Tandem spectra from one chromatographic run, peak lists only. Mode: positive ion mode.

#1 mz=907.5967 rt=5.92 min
559.2692   12 | 516.3098   7 | 515.3004   15 | 498.2979   9
497.2920   15 | 461.2715   9 | 436.3478   8 | 435.3474   19
418.3377   24 | 417.3372   100 | 400.3304   16 | 399.3268   30
381.3134   17

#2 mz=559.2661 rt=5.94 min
559.2678   100 | 557.2606   5 | 539.3773   9 | 538.3709   11
522.3210   3 | 184.0787   3 | 160.9487   3 | 142.9384   45

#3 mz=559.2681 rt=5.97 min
559.2694   100 | 557.2533   39 | 539.3763   6 | 538.3727   18
522.3273   16 | 303.2321   6 | 215.1786   7 | 201.1644   5
160.9485   5 | 142.9384   30

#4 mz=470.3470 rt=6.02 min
470.3486   100 | 236.1455   6 | 149.1352   4 | 147.1178   5
144.1052   8 | 80.9486   7

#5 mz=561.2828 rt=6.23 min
561.2822   100 | 559.2681   2 | 307.2276   1 | 184.0757   1
160.9492   1 | 142.9390   15

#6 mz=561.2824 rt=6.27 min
561.2820   100 | 559.2678   70 | 142.9391   29

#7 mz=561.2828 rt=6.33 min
561.2830   99 | 559.2671   89 | 457.2920   5 | 441.3346   9
383.3326   8 | 184.0726   6 | 159.1156   8 | 142.9392   100
141.0186   7

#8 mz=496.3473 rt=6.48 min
496.3431   5 | 393.2973   12 | 185.0760   8 | 184.0735   100
125.0000   5 | 104.1091   7

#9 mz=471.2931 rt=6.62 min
471.2918   100 | 259.0603   7 | 236.1521   17 | 145.1021   6
144.1003   8

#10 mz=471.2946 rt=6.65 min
471.2915   100 | 385.1641   15 | 236.1500   9 | 144.1021   13

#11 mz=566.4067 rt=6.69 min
566.4051   100 | 465.3467   2 | 464.3509   1 | 463.3451   3
332.2659   6 | 331.2639   16 | 303.2703   1 | 236.1494   4
218.1399   2 | 184.0745   1 | 174.0753   5 | 151.1127   3
149.0973   1 | 144.1031   3 | 123.0810   2 | 100.1119   2

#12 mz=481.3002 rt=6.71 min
422.2096   6 | 421.2095   19 | 393.1768   5 | 184.0733   88
167.9790   21 | 125.0015   23 | 124.9367   8 | 104.1075   100
86.0975   9

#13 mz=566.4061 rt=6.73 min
566.4050   100 | 463.3416   4 | 333.2758   2 | 332.2648   2
331.2628   14 | 303.2694   2 | 236.1489   5 | 151.1130   4
144.1035   2

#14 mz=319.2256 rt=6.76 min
319.2245   26 | 275.2284   5 | 152.1143   13 | 151.1117   100
149.0942   6

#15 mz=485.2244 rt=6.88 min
485.2246   29 | 483.3669   5 | 482.3630   11 | 443.2594   5
411.1892   6 | 395.1876   6 | 394.1797   25 | 393.1779   98
216.9835   8 | 198.9735   100 | 184.0742   27 | 179.0383   8
124.9995   9 | 104.1075   25

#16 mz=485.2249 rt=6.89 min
485.2236   21 | 482.3586   7 | 394.1825   21 | 393.1780   76
311.2555   7 | 216.9871   5 | 198.9739   100 | 184.0722   12
124.9375   6 | 104.1081   17

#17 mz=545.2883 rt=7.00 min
545.2886   100 | 543.2715   9 | 160.9494   4 | 142.9386   91

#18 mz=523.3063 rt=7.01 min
444.3535   7 | 443.3461   22 | 426.3389   15 | 425.3403   33
424.3307   10 | 423.3234   17 | 408.3365   6 | 407.3285   31
405.3131   14 | 341.3069   8 | 185.0778   9 | 184.0738   100
104.1069   6

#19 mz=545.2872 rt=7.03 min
545.2878   78 | 543.2707   8 | 142.9383   100

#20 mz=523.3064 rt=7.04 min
443.3479   11 | 426.3431   6 | 425.3392   17 | 423.3248   6
407.3276   12 | 341.3078   6 | 184.0733   100 | 124.9993   7

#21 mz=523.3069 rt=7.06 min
444.3497   6 | 443.3482   16 | 426.3470   10 | 425.3368   34
408.3336   6 | 407.3287   29 | 341.3040   9 | 185.0760   7
184.0738   100 | 124.9992   7 | 104.1066   5

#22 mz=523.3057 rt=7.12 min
506.3626   5 | 443.3495   4 | 425.3398   9 | 407.3284   5
341.3058   10 | 184.0731   100 | 124.9998   5 | 104.1079   19

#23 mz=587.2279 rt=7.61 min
587.2298   100 | 545.2560   10 | 544.2386   4 | 543.2435   12
529.2192   5 | 528.2132   5 | 527.2098   14 | 513.2247   8
512.2163   4 | 511.2094   12 | 487.2116   4 | 485.2338   8
484.2238   10 | 483.2150   15 | 482.2105   4 | 458.2455   4
455.2272   5 | 366.2690   4

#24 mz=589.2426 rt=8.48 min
589.2441   100 | 587.2321   32 | 545.2563   4 | 543.2406   6
534.2571   4 | 533.2567   34 | 530.2292   11 | 529.2131   6
527.2060   6 | 505.2186   4 | 485.2316   9 | 483.2121   4
482.2150   4 | 461.2332   6 | 366.2708   9 | 349.2631   4
348.2579   15 | 124.0067   5

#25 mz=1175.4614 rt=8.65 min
591.2504   6 | 590.2477   38 | 589.2448   100 | 588.2321   22
587.2291   57

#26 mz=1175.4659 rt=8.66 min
591.2519   7 | 590.2474   34 | 589.2441   100 | 588.2318   33
587.2289   81

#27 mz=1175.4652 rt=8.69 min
591.2532   7 | 590.2478   36 | 589.2437   100 | 588.2321   30
587.2295   78

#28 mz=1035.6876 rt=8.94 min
1018.6869   8 | 1017.6864   10 | 727.5903   8 | 726.5828   24
565.5385   51 | 564.5349   100 | 548.5359   12 | 547.5297   29
546.5256   78 | 535.5370   8 | 534.5247   23 | 300.2899   12
292.1064   11 | 282.2799   10 | 274.0924   51 | 265.2707   22
264.2685   80 | 252.2655   9

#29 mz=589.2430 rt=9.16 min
589.2426   100 | 587.2293   75 | 546.2627   8 | 545.2497   8
544.2388   5 | 543.2421   14 | 529.2281   7 | 527.2129   7
514.2278   5 | 513.2283   13 | 512.2123   5 | 511.2099   10
486.2430   5 | 485.2300   9 | 484.2291   7 | 483.2194   8
367.2699   4 | 348.2576   10

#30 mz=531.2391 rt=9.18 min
531.2390   100 | 529.2228   67 | 459.2510   7 | 458.2457   11
457.2338   6 | 456.2323   13 | 443.2192   4 | 441.2054   3

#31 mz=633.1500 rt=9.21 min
633.1520   100 | 358.0632   4 | 357.0638   4 | 356.0719   7
287.0059   4 | 284.8176   4 | 224.0649   6 | 184.8889   4
145.0494   10 | 127.0397   5

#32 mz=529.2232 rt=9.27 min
529.2250   100 | 501.2234   3 | 486.2115   2 | 485.2297   2
460.2566   2 | 459.2551   4 | 458.2411   12 | 457.2393   7
456.2317   13 | 444.2310   2 | 443.2245   2 | 442.2186   5
441.2056   5 | 429.2159   2 | 341.3079   2 | 252.2730   2
184.8928   2 | 123.0426   2

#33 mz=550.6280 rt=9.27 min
550.6302   100 | 298.3480   5 | 282.2796   5

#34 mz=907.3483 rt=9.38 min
907.3493   100 | 887.3677   1 | 515.2003   2 | 335.2615   1

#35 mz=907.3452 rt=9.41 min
907.3504   100 | 515.1995   2 | 283.0156   2

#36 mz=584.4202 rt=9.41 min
558.0108   76 | 545.2511   39 | 543.2398   59 | 527.2117   89
513.2365   46 | 511.2154   79 | 504.3602   43 | 483.2206   100
482.2048   39 | 368.3520   82 | 352.2389   38 | 209.1319   38
203.1439   40 | 159.1157   40 | 157.1007   37 | 133.1016   85
121.1014   38 | 119.0858   74

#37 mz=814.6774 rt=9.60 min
812.4725   10 | 811.4550   17 | 796.6705   11 | 635.6170   8
634.6158   19 | 618.6150   8 | 617.6011   23 | 616.6016   36
604.6032   8 | 591.4957   9 | 590.4838   18 | 589.4780   43
313.2725   9 | 282.2803   15 | 265.2749   20 | 264.2683   93
252.2675   19 | 184.0728   100

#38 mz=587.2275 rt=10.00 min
587.2281   100 | 559.0181   5 | 558.0148   8 | 545.2523   8
544.2399   7 | 543.2432   13 | 529.2189   9 | 528.2107   6
527.2067   6 | 514.2289   9 | 513.2292   17 | 511.2135   12
486.2446   7 | 485.2343   9 | 484.2268   12 | 483.2177   16
482.2123   9 | 456.2284   6

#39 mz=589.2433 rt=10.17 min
589.2428   76 | 587.5472   9 | 587.2294   100 | 559.0159   6
558.0168   12 | 546.2539   6 | 545.2529   12 | 543.2363   13
529.2190   9 | 527.2110   10 | 513.2278   13 | 512.2157   8
511.2148   18 | 485.2297   9 | 484.2281   10 | 483.2149   12
366.3710   8 | 310.3102   7

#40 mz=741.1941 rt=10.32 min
416.0370   16 | 415.0361   26 | 360.0298   18 | 359.0286   64
355.0685   14 | 344.9734   14 | 341.0175   22 | 301.0620   14
300.0619   27 | 299.0617   100 | 285.0070   15 | 281.0513   36
239.0956   37 | 225.0440   19 | 221.0857   17 | 167.0555   26
149.0451   28 | 147.0659   15

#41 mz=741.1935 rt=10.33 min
415.0393   23 | 361.0274   11 | 360.0272   11 | 359.0290   39
355.0685   15 | 344.9787   10 | 341.0181   12 | 301.0579   12
300.0623   17 | 299.0609   100 | 285.0093   9 | 281.0507   30
239.0953   24 | 225.0420   17 | 221.0842   9 | 167.0550   14
149.0432   23 | 147.0644   9

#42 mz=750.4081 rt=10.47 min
712.3810   17 | 711.3818   42 | 710.3843   42 | 709.3802   100

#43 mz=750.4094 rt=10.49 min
712.3826   21 | 711.3805   61 | 710.3839   46 | 709.3807   100

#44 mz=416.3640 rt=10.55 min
416.3632   27 | 191.1066   26 | 177.0957   5 | 164.0829   6
152.0780   11 | 151.0749   100 | 150.0672   31 | 149.0250   7
123.0805   11 | 123.0442   5

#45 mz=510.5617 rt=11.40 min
510.5626   100 | 508.5619   7 | 347.0942   29 | 286.3146   7
282.3197   5 | 237.1083   6 | 176.0645   7

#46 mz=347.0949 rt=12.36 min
347.1841   3 | 347.0950   100

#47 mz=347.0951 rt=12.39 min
347.0945   100 | 185.0407   3

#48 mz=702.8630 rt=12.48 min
362.9249   15 | 226.9507   100 | 158.9640   23 | 90.9778   8

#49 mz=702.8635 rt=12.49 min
430.9148   5 | 362.9258   14 | 226.9511   100 | 184.0718   5
158.9650   21 | 90.9773   10

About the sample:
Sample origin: Kyphosus hawaiiensis
Mass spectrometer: maXis
Preparation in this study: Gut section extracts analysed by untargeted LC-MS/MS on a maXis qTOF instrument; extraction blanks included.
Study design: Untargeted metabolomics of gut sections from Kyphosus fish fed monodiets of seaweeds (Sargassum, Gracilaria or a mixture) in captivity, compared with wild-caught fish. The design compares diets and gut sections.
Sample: treatment: mixed Sargassum and Gracilaria diet; material: gut (foregut or midgut); setting: farmed
Project: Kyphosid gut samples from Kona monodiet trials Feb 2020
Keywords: fish, seaweed, digestion, metabolomics
